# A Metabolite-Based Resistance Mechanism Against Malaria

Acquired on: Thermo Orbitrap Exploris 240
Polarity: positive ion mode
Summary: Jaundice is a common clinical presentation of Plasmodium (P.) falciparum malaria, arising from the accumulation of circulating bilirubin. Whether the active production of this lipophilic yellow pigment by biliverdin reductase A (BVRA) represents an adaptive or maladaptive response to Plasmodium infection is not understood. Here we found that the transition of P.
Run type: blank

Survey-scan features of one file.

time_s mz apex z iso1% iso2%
812 305.9624 1.3e4 - - -
812 250.0442 1.3e4 - - -
812 893.1736 9.5e3 - - -
813 188.2118 1.6e4 - - -
813 799.1561 1.4e4 - - -
813 308.9826 1.4e4 - - -
813 350.0004 1.3e4 - - -
813 97.0394 1.2e4 - - -
813 103.1308 1.1e4 - - -
813 354.2845 9.9e3 - - -
814 797.0513 2.4e4 - - -
814 841.1654 1.6e4 - - -
814 797.1585 1.5e4 - - -
814 346.2219 1.3e4 - - -
814 168.0686 1.1e4 - - -
814 172.1152 1.0e4 - - -
814 173.1070 9.8e3 - - -
816 186.1121 1.3e4 - - -
816 324.8824 1.2e4 - - -
817 890.7633 2.2e4 - - -
817 890.7039 1.6e4 - - -
817 409.3711 1.0e4 - - -
817 686.2000 9.3e3 - - -
818 843.6668 1.6e4 - - -
818 226.9511 1.3e4 - - -
818 314.1805 1.1e4 - - -
818 288.1801 1.1e4 - - -
818 367.2683 9.9e3 - - -
819 890.8804 1.6e4 - - -
820 797.2099 1.6e4 - - -
820 760.2187 1.4e4 - - -
820 332.3432 1.3e4 - - -
821 218.2223 3.2e4 - - -
822 143.9966 6.3e4 - - -
822 180.1016 1.5e4 - - -
822 126.9893 9.6e3 - - -
822 308.2791 9.5e3 - - -
822 273.9165 1.5e4 - - -
822 72.0442 1.2e4 - - -
822 318.1905 1.1e4 - - -
822 212.1642 1.1e4 - - -
822 103.1308 1.0e4 - - -
822 266.9377 1.0e4 - - -
823 663.4523 1.1e4 - - -
823 296.2579 1.1e4 - - -
823 75.1025 1.0e4 - - -
823 127.1227 1.0e4 - - -
824 799.3688 1.7e4 - - -
824 354.2480 1.2e4 - - -
824 342.2116 1.1e4 - - -
824 345.2307 1.1e4 - - -
824 370.2792 1.0e4 - - -
824 292.8871 9.7e3 - - -
824 184.1441 9.4e3 - - -
825 644.4931 1.0e4 - - -
825 323.8847 1.0e4 - - -
826 276.1953 1.2e4 - - -
827 282.2787 1.0e4 - - -
828 208.0390 1.7e4 - - -
828 335.9089 1.1e4 - - -
828 286.2372 9.8e3 - - -
828 245.1137 9.7e3 - - -
829 177.1132 1.1e4 - - -
830 109.0758 1.3e4 - - -
830 223.1537 1.1e4 - - -
830 527.4339 1.1e4 - - -
831 170.0961 1.1e4 - - -
831 137.0455 1.0e4 - - -
831 341.9037 1.0e4 - - -
831 268.1750 9.5e3 - - -
831 280.2114 9.5e3 - - -
832 426.3056 1.1e4 - - -
832 393.2969 1.1e4 - - -
832 329.0046 1.0e4 - - -
833 295.2110 1.8e4 - - -
833 282.9045 1.2e4 - - -
833 79.9895 1.2e4 - - -
833 149.9525 9.5e3 - - -
833 797.1054 1.7e4 - - -
833 797.1578 1.6e4 - - -
834 797.0524 1.7e4 - - -
834 120.1017 1.2e4 - - -
835 171.0074 1.0e4 - - -
836 227.1275 1.1e4 - - -
837 890.7633 2.3e4 - - -
837 303.8832 1.8e4 - - -
837 186.1961 1.1e4 - - -
837 314.9429 1.1e4 - - -
837 332.8795 1.1e4 - - -
837 345.2307 1.0e4 - - -
838 841.3882 3.9e4 - - -
838 841.2208 2.3e4 - - -
838 139.0499 1.7e4 - - -
838 221.1137 1.2e4 - - -
838 183.9446 9.6e3 - - -
838 74.0876 9.3e3 - - -
839 890.8225 2.2e4 - - -
839 332.2062 9.9e3 - - -
841 204.2067 1.1e4 - - -
841 331.2087 1.1e4 - - -
841 172.1693 1.0e4 - - -
842 843.8338 1.5e4 - - -
842 354.9315 1.3e4 - - -
842 324.2375 1.2e4 - - -
842 274.1416 1.2e4 - - -
842 284.1700 1.1e4 - - -
842 200.1641 1.1e4 - - -
842 334.2219 1.1e4 - - -
842 294.1906 1.0e4 - - -
842 202.9984 9.6e3 - - -
844 79.9895 1.3e4 - - -
844 182.0220 1.1e4 - - -
844 179.1176 1.3e4 - - -
844 436.3989 9.3e3 - - -
845 799.4211 2.4e4 - - -
845 98.0598 1.3e4 - - -
845 212.1642 1.1e4 - - -
845 893.4690 1.0e4 - - -
845 173.1070 1.0e4 - - -
846 187.1438 1.0e4 - - -
846 381.3398 9.5e3 - - -
847 707.4898 1.3e4 - - -
847 101.0595 1.1e4 - - -
847 112.0503 9.5e3 - - -
847 286.2371 9.5e3 - - -
848 79.0210 9.7e3 - - -
849 133.0857 1.3e4 - - -
849 306.8921 1.3e4 - - -
849 62.0599 1.3e4 - - -
849 142.0972 1.1e4 - - -
850 797.2106 1.8e4 - - -
850 709.5137 1.7e4 - - -
850 227.1275 1.1e4 - - -
850 126.9894 1.0e4 - - -
850 186.1485 1.0e4 - - -
850 181.1696 9.7e3 - - -
851 841.2773 2.3e4 - - -
851 183.1489 1.7e4 - - -
852 307.8920 1.4e4 - - -
852 221.1137 1.1e4 - - -
852 304.8955 1.1e4 - - -
852 276.1953 9.9e3 - - -
852 142.1224 9.8e3 - - -
852 127.1227 9.5e3 - - -
853 384.3102 1.3e4 - - -
854 212.2118 1.2e4 - - -
854 230.1748 9.8e3 - - -
855 324.8825 1.2e4 - - -
855 890.6467 2.3e4 - - -
855 891.0010 2.0e4 - - -
855 395.3555 1.3e4 - - -
857 890.9403 1.9e4 - - -
857 891.1172 1.5e4 - - -
857 393.2969 1.1e4 - - -
858 241.1836 1.4e4 - - -
858 288.1802 1.2e4 - - -
858 124.0755 1.2e4 - - -
858 327.0076 1.2e4 - - -
858 564.3581 1.1e4 - - -
858 280.2114 1.0e4 - - -
858 324.2376 9.8e3 - - -
858 183.9446 9.7e3 - - -
858 178.0352 9.6e3 - - -
859 318.2271 1.1e4 - - -
860 360.8744 1.4e4 - - -
860 377.2286 1.3e4 - - -
860 97.0394 1.2e4 - - -
860 223.1537 1.2e4 - - -
860 198.1485 1.1e4 - - -
861 843.8334 1.6e4 - - -
861 844.8281 1.5e4 - - -
861 368.2192 1.2e4 - - -
861 663.4525 1.0e4 - - -
862 890.7631 2.3e4 - - -
862 286.2373 1.1e4 - - -
863 841.1097 2.4e4 - - -
863 354.2845 1.1e4 - - -
863 469.3921 1.0e4 - - -
863 448.3627 9.5e3 - - -
863 84.0635 9.4e3 - - -
864 797.1057 3.0e4 - - -
864 352.2324 1.3e4 - - -
864 422.3834 1.2e4 - - -
864 346.2219 9.9e3 - - -
865 890.4692 2.3e4 - - -
865 296.2578 9.9e3 - - -
866 843.4984 2.4e4 - - -
866 844.9423 1.5e4 - - -
867 305.9120 1.3e4 - - -
867 314.9430 9.8e3 - - -
867 312.2529 9.4e3 - - -
867 797.0522 4.2e4 - - -
867 890.8231 3.3e4 - - -
867 799.1580 2.8e4 - - -
867 323.8660 1.3e4 - - -
867 227.1274 1.2e4 - - -
867 132.0653 1.2e4 - - -
867 306.8921 1.1e4 - - -
868 841.3885 3.5e4 - - -
868 126.9894 1.1e4 - - -
868 101.0595 1.1e4 - - -
868 257.2220 1.1e4 - - -
868 247.1083 9.9e3 - - -
869 799.5269 1.7e4 - - -
869 106.0860 1.2e4 - - -
869 214.1798 9.8e3 - - -
870 890.6456 3.1e4 - - -
870 796.9473 1.9e4 - - -
870 799.4740 1.7e4 - - -
870 307.8919 1.5e4 - - -
870 72.0443 1.2e4 - - -
870 266.9377 1.2e4 - - -
870 140.1261 1.1e4 - - -
870 235.1537 9.4e3 - - -
871 327.0076 9.5e3 - - -
872 893.2935 2.1e4 - - -
872 371.3150 2.0e4 - - -
872 268.1751 9.6e3 - - -
872 377.2284 9.3e3 - - -
873 796.8933 2.6e4 - - -
873 891.0007 2.4e4 - - -
873 158.1173 1.5e4 - - -
873 314.1805 1.4e4 - - -
873 252.1883 1.2e4 - - -
874 843.6110 2.4e4 - - -
874 844.5492 1.6e4 - - -
874 109.0758 1.2e4 - - -
874 194.9747 9.7e3 - - -
874 286.2372 9.4e3 - - -
874 358.2066 9.4e3 - - -
875 221.1137 9.6e3 - - -
876 681.4824 1.2e4 - - -
876 274.1415 9.3e3 - - -
878 843.7778 2.5e4 - - -
878 799.4230 2.5e4 - - -
878 857.3673 1.7e4 - - -
878 707.4897 1.1e4 - - -
878 759.4506 2.0e4 - - -
878 799.1050 1.9e4 - - -
878 799.2615 1.8e4 - - -
878 564.3579 1.4e4 - - -
878 663.4523 1.2e4 - - -
878 163.1227 1.1e4 - - -
878 425.3660 1.1e4 - - -
878 207.1587 1.1e4 - - -
879 76.0940 1.1e4 - - -
880 290.1958 1.2e4 - - -
881 799.3163 4.0e4 - - -
881 169.1333 1.5e4 - - -
881 757.6021 1.4e4 - - -
881 276.1953 1.0e4 - - -
881 368.2192 1.0e4 - - -
882 163.1326 2.1e4 - - -
882 840.9968 1.9e4 - - -
882 841.6099 1.8e4 - - -
882 142.1224 1.1e4 - - -
883 797.3696 4.4e4 - - -
883 759.3010 2.9e4 - - -
883 799.3687 2.1e4 - - -
883 757.3502 1.9e4 - - -
883 844.5499 1.4e4 - - -
883 334.2219 1.3e4 - - -
884 352.2325 1.4e4 - - -
884 132.0653 1.2e4 - - -
884 324.8826 1.2e4 - - -
884 392.3728 1.2e4 - - -
885 890.6460 4.0e4 - - -
885 384.3102 1.2e4 - - -
885 284.1699 9.7e3 - - -
885 304.8954 9.3e3 - - -
886 74.0949 5.1e4 - - -
886 857.4680 1.3e4 - - -
886 186.1121 1.2e4 - - -
886 286.2373 1.2e4 - - -
886 306.8927 1.1e4 - - -
886 183.1125 1.1e4 - - -
886 796.8401 9.7e3 - - -
887 890.8816 3.2e4 - - -
887 890.9402 2.2e4 - - -
887 800.0492 2.1e4 - - -
887 797.4226 1.8e4 - - -
888 843.4423 2.9e4 - - -
888 890.5287 1.7e4 - - -
888 112.0503 1.3e4 - - -
889 681.4824 1.3e4 - - -
889 62.0599 1.2e4 - - -
890 843.7218 4.6e4 - - -
890 891.0592 1.6e4 - - -
890 316.2113 1.0e4 - - -
891 799.0510 2.5e4 - - -
891 799.1048 1.9e4 - - -
891 378.3572 1.7e4 - - -
891 222.1121 1.2e4 - - -
891 448.3627 1.0e4 - - -
891 841.5001 5.2e4 - - -
891 293.1954 1.6e4 - - -
891 169.0969 1.3e4 - - -
891 584.4721 1.3e4 - - -
891 94.0649 1.3e4 - - -
891 120.1017 1.1e4 - - -
892 759.5011 2.8e4 - - -
892 857.2673 2.0e4 - - -
892 893.1767 1.7e4 - - -
892 893.4103 1.7e4 - - -
892 893.9357 1.5e4 - - -
892 483.4077 1.2e4 - - -
892 223.1537 1.1e4 - - -
892 137.0456 1.1e4 - - -
892 324.2375 1.0e4 - - -
893 843.5541 2.5e4 - - -
893 800.2093 1.2e4 - - -
893 332.9157 9.8e3 - - -
894 172.1152 1.2e4 - - -
894 392.3730 1.1e4 - - -
894 323.8660 1.0e4 - - -
895 282.2213 1.0e4 - - -
895 346.2219 1.0e4 - - -
896 841.6119 4.8e4 - - -
896 797.1063 4.6e4 - - -
896 759.4018 2.0e4 - - -
897 759.6520 1.9e4 - - -
898 540.4461 1.8e4 - - -
898 844.2202 1.8e4 - - -
899 843.6669 2.0e4 - - -
899 85.0758 1.2e4 - - -
899 288.1801 1.1e4 - - -
899 685.2024 1.1e4 - - -
899 186.1122 1.0e4 - - -
900 841.6668 2.1e4 - - -
900 759.5516 1.9e4 - - -
901 890.4687 1.7e4 - - -
901 171.0055 1.2e4 - - -
901 103.1308 1.1e4 - - -
901 801.7892 1.0e4 - - -
902 757.2993 1.6e4 - - -
902 846.8294 1.6e4 - - -
903 841.2215 4.8e4 - - -
903 890.8816 2.5e4 - - -
903 139.0491 1.4e4 - - -
903 354.9315 1.4e4 - - -
903 850.1648 1.3e4 - - -
903 177.1132 1.1e4 - - -
903 169.1332 1.1e4 - - -
904 893.0553 1.7e4 - - -
904 244.1539 1.4e4 - - -
904 173.1169 1.4e4 - - -
904 98.0598 1.3e4 - - -
904 198.1598 1.1e4 - - -
905 840.4423 1.7e4 - - -
905 295.2110 1.0e4 - - -
906 799.1582 2.8e4 - - -
906 757.3509 2.1e4 - - -
906 152.0704 1.6e4 - - -
906 800.1038 1.4e4 - - -
906 375.3044 1.3e4 - - -
906 226.1798 1.3e4 - - -
906 101.1071 1.3e4 - - -
906 394.3419 1.2e4 - - -
906 142.1224 1.2e4 - - -
906 155.1064 1.2e4 - - -
906 796.7884 1.1e4 - - -
906 327.0075 1.0e4 - - -
907 94.0649 1.3e4 - - -
907 306.8918 1.2e4 - - -
907 142.0973 1.2e4 - - -
908 799.3695 3.0e4 - - -
908 842.7762 1.7e4 - - -
908 323.8847 1.1e4 - - -
909 841.4447 4.3e4 - - -
909 797.4219 2.6e4 - - -
909 797.3688 2.5e4 - - -
909 237.1693 1.1e4 - - -
911 841.2773 7.8e4 - - -
911 759.5014 2.0e4 - - -
911 298.2736 1.3e4 - - -
911 172.1152 9.8e3 - - -
911 274.1415 9.6e3 - - -
912 857.2676 2.8e4 - - -
912 800.2073 1.8e4 - - -
912 799.0526 1.8e4 - - -
912 301.8751 1.4e4 - - -
912 384.3104 1.3e4 - - -
912 72.0443 1.1e4 - - -
913 797.2640 2.9e4 - - -
913 857.3670 2.4e4 - - -
913 177.9513 1.3e4 - - -
913 186.1122 1.2e4 - - -
913 799.8924 1.1e4 - - -
914 203.9936 2.9e4 - - -
914 893.1759 2.6e4 - - -
914 841.0543 2.3e4 - - -
914 797.9463 2.2e4 - - -
914 307.8919 1.5e4 - - -
914 185.1839 1.5e4 - - -
914 844.6646 1.2e4 - - -
914 62.0599 1.1e4 - - -
914 842.4413 2.6e4 - - -
914 102.0911 1.1e4 - - -
915 799.2108 5.0e4 - - -
915 893.1157 2.4e4 - - -
